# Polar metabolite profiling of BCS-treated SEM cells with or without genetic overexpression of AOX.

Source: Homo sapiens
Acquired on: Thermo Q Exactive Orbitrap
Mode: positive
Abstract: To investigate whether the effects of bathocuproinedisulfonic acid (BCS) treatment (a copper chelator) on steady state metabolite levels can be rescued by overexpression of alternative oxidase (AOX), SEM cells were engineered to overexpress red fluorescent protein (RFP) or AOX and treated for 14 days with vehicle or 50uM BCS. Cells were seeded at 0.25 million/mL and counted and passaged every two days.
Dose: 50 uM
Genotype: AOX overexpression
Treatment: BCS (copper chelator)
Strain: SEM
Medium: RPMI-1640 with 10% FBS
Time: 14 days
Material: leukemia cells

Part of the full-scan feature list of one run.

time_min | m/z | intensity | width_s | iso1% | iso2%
8.29 | 113.023 | 7.5e4 | 7 | - | -
8.29 | 158.165 | 7.2e4 | 82 | - | -
8.29 | 140.034 | 7.0e4 | 9 | - | -
8.29 | 227.183 | 7.0e4 | 39 | - | -
8.29 | 296.096 | 6.9e4 | 18 | - | -
8.29 | 131.034 | 6.8e4 | 9 | - | -
8.29 | 505.047 | 6.6e4 | 9 | - | -
8.29 | 115.039 | 6.6e4 | 7 | - | -
8.29 | 603.064 | 6.4e4 | 7 | - | -
8.29 | 301.052 | 6.1e4 | 21 | - | -
8.29 | 313.175 | 5.6e4 | 35 | - | -
8.29 | 231.010 | 5.6e4 | 9 | - | -
8.29 | 264.079 | 5.4e4 | 10 | - | -
8.29 | 123.117 | 5.2e4 | 70 | - | -
8.29 | 228.097 | 4.7e4 | 10 | - | -
8.32 | 250.987 | 2.9e5 | 32 | - | -
8.32 | 162.039 | 2.2e5 | 15 | - | -
8.32 | 215.016 | 2.0e5 | 7 | - | -
8.32 | 314.033 | 1.8e5 | 12 | - | -
8.32 | 359.011 | 1.7e5 | 11 | - | -
8.32 | 305.058 | 1.2e5 | 12 | - | -
8.32 | 364.066 | 1.1e5 | 8 | - | -
8.32 | 332.043 | 8.8e4 | 6 | - | -
8.32 | 550.063 | 8.7e4 | 9 | - | -
8.32 | 189.050 | 8.7e4 | 15 | - | -
8.32 | 80.948 | 7.6e4 | 10 | - | -
8.32 | 452.042 | 7.3e4 | 6 | - | -
8.32 | 213.094 | 7.1e4 | 15 | - | -
8.32 | 88.063 | 6.7e4 | 7 | - | -
8.32 | 244.117 | 6.0e4 | 24 | - | -
8.34 | 248.016 | 4.8e5 | 12 | - | -
8.34 | 247.043 | 4.1e5 | 15 | - | -
8.34 | 233.076 | 3.1e5 | 26 | - | -
8.34 | 241.059 | 3.1e5 | 20 | - | -
8.34 | 90.055 | 2.4e5 | 12 | - | -
8.34 | 194.084 | 1.9e5 | 21 | - | -
8.34 | 230.990 | 1.2e5 | 7 | - | -
8.34 | 243.054 | 1.2e5 | 18 | - | -
8.34 | 129.138 | 1.2e5 | 51 | - | -
8.34 | 415.027 | 8.5e4 | 8 | - | -
